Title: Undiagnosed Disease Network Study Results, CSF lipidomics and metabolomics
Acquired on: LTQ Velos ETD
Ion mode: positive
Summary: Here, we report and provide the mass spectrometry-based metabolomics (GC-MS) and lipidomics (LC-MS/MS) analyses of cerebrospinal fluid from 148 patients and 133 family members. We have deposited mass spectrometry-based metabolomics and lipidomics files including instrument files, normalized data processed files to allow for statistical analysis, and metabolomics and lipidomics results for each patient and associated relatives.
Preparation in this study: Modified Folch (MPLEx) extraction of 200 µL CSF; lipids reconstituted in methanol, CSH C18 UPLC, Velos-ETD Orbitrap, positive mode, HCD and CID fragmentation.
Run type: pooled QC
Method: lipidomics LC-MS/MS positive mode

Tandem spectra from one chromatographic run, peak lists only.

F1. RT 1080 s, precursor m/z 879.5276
(579.3815 1.000); (613.2692 0.542); (369.1828 0.288); (669.3319 0.288);
(557.2073 0.269); (580.3849 0.242); (391.2246 0.206); (313.1201 0.182);
(614.2731 0.124); (181.0262 0.102)

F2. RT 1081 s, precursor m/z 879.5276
(579.3387 1.000); (823.4091 0.311); (669.2661 0.293); (613.2481 0.109);
(580.1617 0.031)

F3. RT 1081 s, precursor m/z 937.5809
(879.5306 1.000); (878.6632 0.150); (676.6411 0.135); (880.5060 0.095);
(877.5680 0.082); (821.2333 0.069); (818.6287 0.068); (919.5950 0.061);
(852.2251 0.061); (900.6907 0.052)

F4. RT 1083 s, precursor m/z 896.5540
(879.6998 1.000); (838.5571 0.744); (596.4529 0.421); (878.9797 0.419);
(840.6290 0.259); (611.5057 0.189); (839.5873 0.144); (778.7159 0.100);
(811.4436 0.080); (779.6528 0.071)

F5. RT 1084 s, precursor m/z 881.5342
(580.3839 1.000); (581.3873 0.966); (614.2720 0.553); (615.2752 0.497);
(579.3807 0.366); (671.3384 0.331); (670.3348 0.284); (558.2097 0.265);
(370.1858 0.251); (369.1824 0.224)

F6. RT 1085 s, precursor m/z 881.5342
(580.3852 1.000); (581.3209 0.492); (579.4445 0.409); (824.4673 0.241);
(670.3303 0.229); (825.4462 0.206); (671.3052 0.133); (669.3376 0.086);
(614.2430 0.085); (615.2300 0.038)

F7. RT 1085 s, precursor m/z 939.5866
(880.5530 1.000); (879.4957 0.626); (881.5392 0.467); (854.5303 0.369);
(889.5960 0.288); (888.4877 0.173); (728.4420 0.115); (823.6655 0.099);
(580.0870 0.056); (838.5920 0.054)

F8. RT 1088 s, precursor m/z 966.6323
(879.5821 1.000); (880.7512 0.758); (881.5774 0.605); (669.3947 0.530);
(906.5409 0.469); (907.5514 0.456); (908.6763 0.450); (948.6895 0.408);
(915.6465 0.324); (726.6852 0.300)

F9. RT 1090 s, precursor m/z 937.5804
(879.5457 1.000); (905.8856 0.152); (877.6097 0.128); (806.5543 0.123);
(722.0826 0.115); (920.4622 0.108); (770.6627 0.093); (852.6519 0.083);
(735.7042 0.075); (888.4680 0.074)

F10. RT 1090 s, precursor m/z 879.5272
(579.3804 1.000); (613.2679 0.522); (669.3305 0.288); (557.2061 0.244);
(369.1820 0.240); (391.2238 0.158); (313.1194 0.142); (181.0258 0.072);
(283.1090 0.028); (523.3180 0.027)

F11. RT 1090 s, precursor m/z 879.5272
(579.3703 1.000); (823.4138 0.275); (669.3044 0.254); (613.2643 0.088)

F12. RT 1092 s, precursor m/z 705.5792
(184.0731 1.000); (185.0766 0.267); (186.0774 0.114); (124.9996 0.017)

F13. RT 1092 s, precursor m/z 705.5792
(184.0574 1.000); (185.0690 0.286); (687.6150 0.123); (186.0701 0.111);
(686.6499 0.039)

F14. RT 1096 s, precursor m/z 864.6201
(779.4961 1.000); (804.5161 0.694); (752.3727 0.328); (444.2177 0.259);
(806.5264 0.242); (550.3251 0.185); (542.4809 0.146); (543.4914 0.145);
(478.3254 0.125); (666.4814 0.110)

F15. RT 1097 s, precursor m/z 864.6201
(779.4528 1.000); (806.4998 0.817); (804.4889 0.639); (808.4177 0.582);
(826.4727 0.467); (726.6006 0.305); (725.5298 0.277); (846.5610 0.259);
(805.4641 0.208); (550.3635 0.189)

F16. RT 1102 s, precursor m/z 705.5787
(184.0731 1.000); (185.0766 0.268); (186.0774 0.115); (124.9996 0.017)

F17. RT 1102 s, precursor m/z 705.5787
(184.0491 1.000); (185.0443 0.292); (687.6278 0.143); (186.0672 0.132);
(686.7330 0.026)

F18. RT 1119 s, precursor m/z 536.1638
(281.0510 1.000); (415.0366 0.433); (299.0616 0.423); (149.0448 0.342);
(147.0656 0.202); (341.0176 0.163); (326.9657 0.139); (221.0842 0.127);
(344.9765 0.104); (223.0636 0.091)

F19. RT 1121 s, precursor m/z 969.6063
(611.4058 1.000); (401.2080 0.206); (311.2576 0.174); (612.4109 0.131);
(245.0935 0.094); (281.2472 0.045); (189.0303 0.018); (701.3538 0.017);
(301.1551 0.016); (402.2115 0.015)

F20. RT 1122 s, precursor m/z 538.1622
(521.1172 1.000); (505.1044 0.356); (283.0410 0.117); (281.0955 0.083);
(520.1904 0.056); (282.1013 0.044); (504.3648 0.033); (299.0186 0.020);
(301.0184 0.016)

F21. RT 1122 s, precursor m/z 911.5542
(611.4061 1.000); (401.2083 0.509); (311.2578 0.412); (245.0935 0.353);
(189.0309 0.122); (281.2471 0.107); (241.0621 0.058); (301.1560 0.042);
(345.1454 0.013); (701.3552 0.011)

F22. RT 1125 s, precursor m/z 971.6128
(912.5128 1.000); (612.4577 0.419); (913.5540 0.335); (611.4580 0.199);
(613.4294 0.110)

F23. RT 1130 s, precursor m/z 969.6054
(611.4062 1.000); (401.2083 0.198); (311.2577 0.198); (245.0934 0.099);
(612.4121 0.086); (281.2476 0.044); (701.3564 0.024); (301.1556 0.022);
(189.0302 0.018); (402.2120 0.011)

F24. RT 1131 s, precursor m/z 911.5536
(611.4059 1.000); (401.2081 0.420); (311.2576 0.354); (245.0934 0.292);
(281.2469 0.097); (189.0308 0.090); (241.0621 0.047); (301.1556 0.032);
(345.1457 0.012); (701.3582 0.012)

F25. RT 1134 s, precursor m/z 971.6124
(912.4944 1.000); (612.4257 0.417); (913.5587 0.362); (611.4306 0.195);
(613.4361 0.123)

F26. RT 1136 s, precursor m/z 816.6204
(816.6263 1.000); (502.2528 0.874); (758.5203 0.808); (780.5274 0.448);
(478.3096 0.228); (781.6268 0.220); (799.6082 0.219); (798.5349 0.177);
(797.6337 0.159); (675.6672 0.152)

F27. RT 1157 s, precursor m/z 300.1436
(283.1197 1.000); (282.3089 0.487); (207.1546 0.209); (245.2487 0.170);
(241.9578 0.168); (240.0993 0.158); (169.1156 0.149); (217.0968 0.136);
(168.1048 0.133); (139.1449 0.111)

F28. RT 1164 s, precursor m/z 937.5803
(579.3803 1.000); (669.3302 0.454); (613.2675 0.432); (580.3849 0.236);
(670.3357 0.108); (879.5298 0.103); (369.1820 0.096); (557.2061 0.093);
(614.2729 0.075); (823.4628 0.059)

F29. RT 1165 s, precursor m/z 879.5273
(579.3814 1.000); (613.2692 0.524); (669.3318 0.297); (369.1827 0.260);
(557.2073 0.243); (580.3848 0.237); (391.2245 0.182); (313.1200 0.159);
(614.2731 0.113); (181.0261 0.084)

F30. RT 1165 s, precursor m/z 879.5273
(579.3852 1.000); (823.4590 0.261); (669.3229 0.250); (613.2416 0.093);
(580.2796 0.015)

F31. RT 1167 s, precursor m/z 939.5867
(580.3839 1.000); (579.3807 0.473); (581.3869 0.460); (614.2717 0.397);
(670.3335 0.391); (671.3371 0.198); (613.2670 0.189); (669.3282 0.168);
(615.2745 0.161); (880.5331 0.100)

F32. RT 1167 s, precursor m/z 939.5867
(880.6168 1.000); (881.5923 0.412); (879.7154 0.118); (580.4322 0.029);
(579.4174 0.014)

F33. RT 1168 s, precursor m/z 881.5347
(581.3869 1.000); (580.3834 0.982); (614.2715 0.542); (615.2750 0.458);
(579.3804 0.371); (671.3380 0.332); (670.3345 0.299); (558.2092 0.253);
(369.1822 0.232); (370.1854 0.222)

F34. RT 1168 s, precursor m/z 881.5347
(580.4233 1.000); (581.3751 0.486); (579.4725 0.401); (824.5625 0.242);
(670.3811 0.226); (825.5129 0.196); (671.3569 0.138); (614.3006 0.080);
(669.3583 0.077); (615.3292 0.040)

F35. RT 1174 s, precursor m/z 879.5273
(579.3802 1.000); (613.2676 0.537); (369.1820 0.284); (557.2059 0.275);
(669.3304 0.269); (391.2237 0.201); (313.1194 0.184); (181.0258 0.096);
(283.1088 0.034); (523.3175 0.029)

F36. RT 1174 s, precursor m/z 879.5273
(579.3922 1.000); (823.4537 0.251); (669.3258 0.238); (613.2832 0.088);
(580.1888 0.018)

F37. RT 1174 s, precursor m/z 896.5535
(879.4513 1.000); (811.7498 0.023); (860.9022 0.022); (838.7183 0.018);
(780.3471 0.016); (880.1338 0.012); (865.4500 0.010)

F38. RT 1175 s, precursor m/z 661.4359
(605.3745 1.000); (549.3120 0.816); (661.4375 0.489); (493.2498 0.235);
(437.1881 0.017)

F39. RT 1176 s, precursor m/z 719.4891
(184.0446 1.000); (719.4850 0.282); (184.9851 0.116); (701.8146 0.073);
(659.3344 0.051); (661.5756 0.044); (702.8442 0.043); (700.7867 0.026);
(709.1580 0.024); (574.6290 0.020)

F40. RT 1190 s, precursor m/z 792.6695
(264.2683 1.000); (184.0733 0.646); (252.2686 0.108); (282.2791 0.107);
(614.6227 0.040); (630.6191 0.030); (612.6068 0.026); (124.9997 0.019);
(266.2842 0.015); (600.6077 0.014)

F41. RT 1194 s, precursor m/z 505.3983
(505.3943 1.000); (488.3160 0.649); (496.7571 0.533); (487.3338 0.455);
(421.0341 0.207); (445.1400 0.202); (447.1572 0.187); (497.4707 0.152);
(391.4548 0.107); (437.4042 0.106)

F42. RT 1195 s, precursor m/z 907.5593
(607.4114 1.000); (613.2678 0.515); (669.3306 0.302); (557.2061 0.238);
(369.1822 0.236); (419.2554 0.165); (313.1196 0.154); (181.0259 0.075);
(608.4158 0.058); (551.3494 0.030)

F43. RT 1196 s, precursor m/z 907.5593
(607.4147 1.000); (851.4950 0.253); (669.3340 0.240); (613.3081 0.088);
(608.1414 0.022)

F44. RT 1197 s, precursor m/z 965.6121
(907.5502 1.000); (906.5176 0.272); (905.5415 0.156); (947.5997 0.143);
(849.5552 0.135); (880.4380 0.129); (791.6450 0.089); (929.4802 0.074);
(948.7257 0.071); (908.5196 0.060)

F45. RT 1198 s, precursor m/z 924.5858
(907.4500 1.000); (866.4641 0.857); (867.4731 0.416); (790.4664 0.390);
(892.4576 0.313); (865.4407 0.231); (639.5236 0.230); (806.6772 0.222);
(624.5025 0.215); (839.4175 0.184)

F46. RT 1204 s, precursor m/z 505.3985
(487.3329 1.000); (488.3098 0.870); (497.0228 0.702); (469.7408 0.285);
(445.2854 0.231); (478.1541 0.213); (449.3640 0.200); (345.1870 0.120);
(420.9160 0.113); (385.3157 0.108)

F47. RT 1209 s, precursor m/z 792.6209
(262.2524 1.000); (184.0729 0.193); (280.2629 0.111); (250.2525 0.101);
(478.3287 0.047); (614.6209 0.042); (264.2684 0.035); (630.6158 0.032);
(104.1066 0.031); (612.6071 0.026)

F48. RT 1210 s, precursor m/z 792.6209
(612.6421 1.000); (262.2163 0.470); (630.6713 0.319); (614.6921 0.121);
(734.6035 0.082); (774.7585 0.080); (478.3549 0.079); (600.6149 0.034);
(184.0146 0.031); (368.4095 0.026)

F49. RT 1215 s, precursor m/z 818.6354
(184.0729 1.000); (504.3446 0.356); (478.3259 0.271); (417.9041 0.074);
(656.1952 0.071); (652.2409 0.069); (238.0024 0.068); (210.0020 0.065);
(330.9975 0.063); (804.5363 0.061)

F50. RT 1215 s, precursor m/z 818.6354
(760.6897 1.000); (504.4070 0.136); (759.5624 0.092); (758.6047 0.090);
(478.4214 0.089); (782.5907 0.068); (184.1270 0.046); (638.7167 0.035);
(801.7053 0.033); (753.8033 0.031)

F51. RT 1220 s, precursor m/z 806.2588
(237.0790 1.000); (239.0756 0.280); (238.0797 0.258); (311.0978 0.055);
(184.0729 0.050); (472.2477 0.043); (313.0945 0.026); (163.0602 0.024);
(312.0965 0.021); (223.0631 0.020)

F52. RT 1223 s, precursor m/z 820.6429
(782.5595 1.000); (762.6274 0.514); (783.5853 0.275); (184.0506 0.240);
(761.6007 0.139); (504.3492 0.092); (803.6660 0.050); (802.9377 0.019);
(637.5609 0.019); (263.1699 0.014)

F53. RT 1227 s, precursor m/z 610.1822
(355.0701 1.000); (221.0844 0.334); (281.0511 0.226); (285.0096 0.163);
(400.9847 0.158); (266.9991 0.151); (149.0449 0.121); (299.0619 0.102);
(415.0367 0.100); (147.0657 0.070)

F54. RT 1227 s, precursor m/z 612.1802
(357.0677 1.000); (355.0700 0.652); (356.0703 0.373); (221.0843 0.367);
(402.9823 0.211); (281.0510 0.203); (149.0448 0.198); (283.0482 0.167);
(285.0094 0.163); (223.0808 0.161)

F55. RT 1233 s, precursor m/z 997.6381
(639.4376 1.000); (401.2083 0.208); (640.4411 0.202); (339.2891 0.179);
(245.0936 0.103); (309.2781 0.035); (701.3582 0.023); (340.2916 0.021);
(189.0308 0.020); (301.1570 0.020)

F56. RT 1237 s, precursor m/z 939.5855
(639.4376 1.000); (401.2085 0.415); (339.2890 0.360); (245.0937 0.288);
(309.2786 0.099); (189.0310 0.087); (241.0624 0.043); (301.1559 0.037);
(701.3572 0.013); (345.1457 0.012)

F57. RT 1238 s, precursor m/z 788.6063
(184.0161 1.000); (185.0273 0.253); (186.0191 0.084); (524.4123 0.013)

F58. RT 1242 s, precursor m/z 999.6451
(640.4409 1.000); (639.4372 0.477); (641.4435 0.367); (401.2083 0.225);
(339.2887 0.214); (340.2926 0.165); (245.0933 0.152); (402.2122 0.148);
(309.2809 0.052); (246.0966 0.037)

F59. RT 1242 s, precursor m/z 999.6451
(940.7097 1.000); (640.4877 0.593); (941.6074 0.445); (940.0994 0.313);
(639.4986 0.294); (641.4803 0.162); (939.0161 0.024)

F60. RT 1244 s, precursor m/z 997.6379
(639.4374 1.000); (401.2084 0.210); (339.2886 0.194); (245.0932 0.106);
(309.2781 0.035); (301.1551 0.022); (526.3315 0.020); (701.3538 0.018);
(241.0625 0.014); (506.3625 0.013)

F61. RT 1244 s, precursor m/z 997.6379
(939.6763 1.000); (639.4767 0.730); (939.0655 0.169); (937.8646 0.013);
(912.7164 0.010); (911.6326 0.010)

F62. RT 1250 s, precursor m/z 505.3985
(447.2315 1.000); (496.8224 0.523); (487.4326 0.450); (488.3378 0.315);
(449.3121 0.162); (445.1495 0.155); (469.4524 0.148); (497.7219 0.111);
(311.3684 0.080); (467.7859 0.078)

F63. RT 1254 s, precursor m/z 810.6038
(751.4991 1.000); (750.6013 0.589); (184.0134 0.354); (627.4995 0.154);
(626.4871 0.089); (792.6589 0.049); (749.5212 0.047); (184.9890 0.033);
(793.5879 0.024); (522.3047 0.023)

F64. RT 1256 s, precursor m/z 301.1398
(245.1176 1.000); (258.7287 0.471); (243.1723 0.468); (253.1342 0.366);
(260.0108 0.297); (257.0513 0.286); (244.1582 0.207)

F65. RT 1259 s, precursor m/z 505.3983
(496.9889 1.000); (488.4384 0.360); (446.6957 0.260); (486.8316 0.213);
(447.5053 0.209); (445.3386 0.182); (449.4857 0.147); (475.2036 0.124);
(393.3248 0.088); (365.7449 0.086)

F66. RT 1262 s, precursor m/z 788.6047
(184.0232 1.000); (185.0109 0.228); (729.4639 0.089); (186.1093 0.078);
(771.6055 0.066); (728.3586 0.048); (770.5623 0.047); (730.6628 0.043);
(759.5227 0.027); (506.2220 0.022)

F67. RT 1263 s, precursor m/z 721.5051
(663.4833 1.000); (184.0966 0.912); (661.6254 0.404); (575.6454 0.360);
(691.4390 0.357); (704.7399 0.347); (571.5977 0.294); (636.7840 0.283);
(464.2622 0.276); (284.2562 0.254)

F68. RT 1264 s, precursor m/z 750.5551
(184.0732 1.000); (185.0766 0.264); (186.0774 0.112); (551.3307 0.023);
(125.0000 0.021); (607.3900 0.012)

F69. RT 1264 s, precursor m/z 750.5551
(184.1269 1.000); (185.0443 0.225); (663.5618 0.172); (625.6168 0.114);
(626.5424 0.113); (664.4410 0.051); (692.6072 0.042); (186.0414 0.032);
(364.3762 0.030); (733.0110 0.020)

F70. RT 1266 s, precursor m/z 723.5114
(664.4927 1.000); (663.5033 0.636); (705.5925 0.152); (706.6019 0.145);
(599.6772 0.097); (607.4064 0.044); (608.3841 0.034); (701.2182 0.031);
(665.6086 0.030); (423.4549 0.022)

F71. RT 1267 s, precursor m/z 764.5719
(102.1274 1.000); (184.0733 0.017); (495.2350 0.013)

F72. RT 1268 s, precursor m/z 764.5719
(663.5004 1.000); (184.0829 0.552); (746.5337 0.439); (747.5068 0.415);
(607.2077 0.224); (404.4793 0.150); (748.5486 0.140); (679.8635 0.112);
(665.5112 0.109); (704.8053 0.103)

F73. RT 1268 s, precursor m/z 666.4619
(498.2744 1.000); (497.2715 0.953); (554.3375 0.930); (553.3357 0.574);
(496.2650 0.338); (610.3992 0.314); (441.2114 0.130); (442.2160 0.091);
(609.3941 0.076); (552.3340 0.068)

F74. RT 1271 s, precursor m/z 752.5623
(611.5074 1.000); (735.6180 0.232); (734.6631 0.206); (692.5935 0.191);
(364.2585 0.170); (664.4881 0.123); (693.5388 0.121); (184.0176 0.089);
(390.3184 0.085); (665.5746 0.081)

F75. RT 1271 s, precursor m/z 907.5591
(607.4131 1.000); (613.2690 0.564); (369.1829 0.328); (557.2074 0.307);
(669.3321 0.277); (608.4170 0.266); (419.2564 0.231); (313.1202 0.223);
(181.0262 0.126); (614.2731 0.120)

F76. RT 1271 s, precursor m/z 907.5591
(607.3871 1.000); (851.4302 0.264); (669.2782 0.263); (613.2632 0.100);
(608.2361 0.016)

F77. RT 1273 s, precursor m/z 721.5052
(184.1845 1.000); (703.5667 0.544); (675.9935 0.224); (704.4656 0.189);
(597.3737 0.128); (483.3573 0.119); (645.8433 0.103); (663.3217 0.088);
(185.9129 0.080); (499.2761 0.070)

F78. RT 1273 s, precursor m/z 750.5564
(184.0343 1.000); (691.4927 0.865); (663.5691 0.538); (732.5568 0.323);
(664.5480 0.317); (626.4454 0.230); (625.5301 0.212); (690.6650 0.179);
(721.8014 0.177); (184.9586 0.173)

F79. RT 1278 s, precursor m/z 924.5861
(907.5444 1.000); (766.5375 0.244); (842.6508 0.096); (296.9832 0.094);
(906.8820 0.088); (650.5488 0.078); (767.6386 0.055); (865.4961 0.046);
(796.6490 0.046); (866.5107 0.040)

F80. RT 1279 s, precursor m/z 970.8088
(670.6627 1.000); (614.2751 0.451); (670.3403 0.280); (558.2123 0.182);
(671.6667 0.161); (482.5064 0.122); (370.1887 0.107); (369.1826 0.097);
(615.2798 0.095); (314.1261 0.079)

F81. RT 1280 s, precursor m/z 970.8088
(670.6978 1.000); (669.9944 0.289); (914.8267 0.208); (614.3044 0.089);
(914.0211 0.056)

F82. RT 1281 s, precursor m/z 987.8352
(702.6809 1.000); (687.6856 0.936); (146.9825 0.491); (217.8962 0.417);
(260.9331 0.393); (810.1686 0.378); (595.5447 0.358); (154.0336 0.346);
(335.8964 0.343); (491.6630 0.339)

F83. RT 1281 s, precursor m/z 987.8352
(970.9037 1.000); (687.7645 0.378); (987.8470 0.329); (952.6490 0.201);
(970.2634 0.189); (702.7461 0.174); (929.5982 0.121); (902.6013 0.115);
(930.6485 0.096); (903.6217 0.089)

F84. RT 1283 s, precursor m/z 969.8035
(669.6564 1.000); (614.2743 0.448); (670.3370 0.247); (558.2120 0.176);
(481.4993 0.144); (369.1823 0.123); (370.1884 0.107); (314.1258 0.088);
(182.0322 0.043); (668.6467 0.041)

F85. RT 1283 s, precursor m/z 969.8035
(669.7355 1.000); (913.8340 0.243); (670.3488 0.208); (668.9656 0.183);
(614.3623 0.076); (913.0573 0.040); (613.7000 0.023); (671.2723 0.014)

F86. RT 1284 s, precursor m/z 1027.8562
(969.7828 1.000); (969.0027 0.443); (970.7211 0.267); (911.9048 0.214);
(942.6935 0.201); (967.6337 0.187); (991.7267 0.168); (1009.8029 0.166);
(768.7149 0.136); (766.7267 0.114)

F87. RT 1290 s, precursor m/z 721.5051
(721.4995 1.000); (184.0788 0.959); (185.0987 0.118); (703.6084 0.096);
(661.3874 0.087); (663.4756 0.072); (704.6279 0.070); (662.5099 0.053);
(685.6857 0.053); (589.7072 0.044)

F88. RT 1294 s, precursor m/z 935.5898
(635.4429 1.000); (613.2684 0.509); (669.3309 0.295); (557.2064 0.245);
(369.1823 0.231); (447.2866 0.154); (313.1197 0.151); (181.0259 0.072);
(579.3811 0.029); (283.1091 0.026)

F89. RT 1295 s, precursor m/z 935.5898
(635.4633 1.000); (879.5227 0.251); (669.3383 0.236); (613.2707 0.086);
(636.1263 0.027)

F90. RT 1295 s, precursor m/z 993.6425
(669.3324 1.000); (635.4380 0.881); (613.2726 0.822); (661.7328 0.424);
(772.0499 0.420); (885.7605 0.372); (99.0837 0.358); (180.8672 0.356);
(674.2160 0.350); (352.2292 0.342)

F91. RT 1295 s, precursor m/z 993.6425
(934.5403 1.000); (935.5403 0.723); (975.7512 0.226); (976.7057 0.186);
(933.6637 0.179); (908.5096 0.128); (974.8489 0.118); (877.6044 0.103);
(932.4938 0.083); (956.7985 0.074)

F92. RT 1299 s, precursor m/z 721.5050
(184.0731 1.000); (185.0759 0.113); (667.4844 0.086); (196.1713 0.058);
(275.8669 0.057); (223.2355 0.056); (523.8447 0.055); (92.9077 0.054);
(698.2062 0.051); (189.8108 0.048)

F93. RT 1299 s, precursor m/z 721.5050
(703.6066 1.000); (663.5264 0.906); (184.0469 0.731); (661.3885 0.573);
(704.4736 0.559); (636.4302 0.544); (685.4153 0.504); (421.3926 0.320);
(662.7560 0.313); (595.3701 0.293)

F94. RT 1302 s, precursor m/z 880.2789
(237.0789 1.000); (238.0796 0.251); (239.0755 0.209); (279.1464 0.074);
(163.0602 0.052); (311.0980 0.050); (184.0726 0.030); (312.0977 0.024);
(207.0685 0.022); (223.0639 0.017)

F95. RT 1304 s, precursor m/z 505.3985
(505.3930 1.000); (496.7479 0.755); (487.3064 0.594); (488.3812 0.543);
(497.4149 0.437); (447.3080 0.405); (489.7539 0.197); (415.2164 0.158);
(469.2304 0.137); (445.1826 0.110)

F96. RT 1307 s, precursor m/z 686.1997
(343.0154 1.000); (341.0175 0.961); (221.0841 0.618); (357.0674 0.588);
(355.0697 0.486); (342.0178 0.483); (361.0260 0.453); (431.0855 0.445);
(359.0287 0.431); (149.0447 0.370)

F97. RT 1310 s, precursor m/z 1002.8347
(702.6889 1.000); (402.2151 0.227); (245.0938 0.107); (246.0999 0.094);
(189.0311 0.038); (701.6799 0.036); (401.2087 0.033); (302.1624 0.021);
(190.0372 0.021); (703.6968 0.018)

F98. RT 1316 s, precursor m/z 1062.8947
(1004.8898 1.000); (704.7313 0.455); (703.7343 0.363); (1004.0833 0.195);
(702.7443 0.109); (1002.9655 0.013)

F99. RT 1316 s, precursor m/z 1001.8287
(701.6822 1.000); (402.2150 0.217); (245.0938 0.114); (246.0999 0.092);
(401.2086 0.039); (189.0311 0.039); (700.6700 0.024); (302.1626 0.019);
(190.0375 0.018); (241.0624 0.016)

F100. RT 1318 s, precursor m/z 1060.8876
(703.6918 1.000); (702.6887 0.487); (402.2154 0.110); (245.0938 0.048);
(403.2227 0.047); (805.5491 0.035); (150.9711 0.032); (399.3837 0.026);
(174.9129 0.024); (279.8153 0.023)

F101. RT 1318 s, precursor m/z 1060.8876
(1003.8558 1.000); (703.7628 0.521); (702.7791 0.278); (1002.3973 0.029);
(985.9482 0.010)

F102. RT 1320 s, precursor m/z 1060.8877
(702.6880 1.000); (402.2135 0.120); (701.6729 0.055); (245.0940 0.052);
(246.1002 0.040); (401.2044 0.036); (374.3374 0.021); (344.2328 0.019);
(781.7935 0.019); (135.8727 0.018)

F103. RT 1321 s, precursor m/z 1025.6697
(667.4693 1.000); (401.2085 0.207); (367.3208 0.181); (245.0935 0.119);
(323.1382 0.115); (668.4735 0.091); (723.6655 0.087); (724.6702 0.067);
(337.3098 0.041); (189.0311 0.023)

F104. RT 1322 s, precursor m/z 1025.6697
(967.5566 1.000); (667.5026 0.716); (724.7053 0.032); (723.6638 0.018);
(668.2156 0.016); (965.9413 0.011)

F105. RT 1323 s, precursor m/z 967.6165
(667.4692 1.000); (401.2083 0.435); (367.3204 0.346); (245.0936 0.307);
(189.0309 0.096); (337.3099 0.090); (241.0623 0.048); (301.1561 0.038);
(668.4769 0.021); (345.1458 0.012)

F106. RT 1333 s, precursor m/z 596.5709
(579.6020 1.000); (578.7359 0.787); (538.4838 0.664); (537.5278 0.300);
(577.9200 0.296); (311.3254 0.219); (587.5945 0.186); (340.7603 0.170);
(540.4658 0.161); (553.0408 0.159)

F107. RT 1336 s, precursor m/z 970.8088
(670.6628 1.000); (614.2753 0.472); (670.3407 0.275); (671.6665 0.266);
(558.2126 0.203); (482.5064 0.145); (615.2797 0.140); (370.1887 0.132);
(369.1827 0.117); (314.1261 0.098)

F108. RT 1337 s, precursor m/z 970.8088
(670.6696 1.000); (670.0610 0.406); (914.7513 0.239); (614.2828 0.106);
(913.9891 0.058)

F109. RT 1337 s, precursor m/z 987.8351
(670.6636 1.000); (614.2712 0.411); (670.3304 0.231); (658.4855 0.207);
(129.9337 0.206); (750.5269 0.204); (424.9756 0.195); (223.8601 0.192);
(403.3668 0.191); (540.4857 0.187)

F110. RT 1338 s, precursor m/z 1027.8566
(614.2729 1.000); (669.6505 0.968); (668.6505 0.724); (558.2075 0.622);
(670.3365 0.577); (446.7713 0.414); (203.0128 0.401); (344.7946 0.338);
(226.9454 0.319); (293.8101 0.302)

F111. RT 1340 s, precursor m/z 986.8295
(969.9075 1.000); (969.2839 0.083); (931.7063 0.015); (254.2761 0.014);
(970.7330 0.011); (255.3108 0.011); (928.6639 0.011)

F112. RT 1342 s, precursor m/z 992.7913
(992.7908 1.000); (691.6385 0.022); (324.1441 0.007); (690.6314 0.006)

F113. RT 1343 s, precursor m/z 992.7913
(691.6769 1.000); (692.6959 0.454); (690.6968 0.182)

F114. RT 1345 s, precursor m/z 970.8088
(670.6621 1.000); (614.2745 0.490); (670.3394 0.306); (558.2120 0.188);
(669.6561 0.145); (482.5059 0.114); (370.1886 0.101); (369.1823 0.093);
(314.1259 0.082); (496.5220 0.050)

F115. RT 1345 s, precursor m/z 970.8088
(670.6635 1.000); (669.9271 0.410); (914.8119 0.242); (614.2975 0.095);
(913.8992 0.063); (671.3665 0.035); (496.5764 0.034)

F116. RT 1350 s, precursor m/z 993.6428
(635.4432 1.000); (613.2689 0.451); (669.3307 0.437); (557.2043 0.102);
(935.5878 0.096); (369.1820 0.096); (447.2867 0.054); (636.4491 0.050);
(313.1215 0.044); (879.5402 0.033)

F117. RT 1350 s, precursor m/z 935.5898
(635.4431 1.000); (613.2687 0.514); (669.3311 0.289); (557.2065 0.232);
(369.1824 0.226); (447.2868 0.158); (313.1198 0.148); (181.0260 0.072);
(579.3812 0.028); (283.1091 0.024)

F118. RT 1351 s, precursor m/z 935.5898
(635.4402 1.000); (879.5145 0.243); (669.2973 0.223); (613.2507 0.088);
(636.2311 0.025)
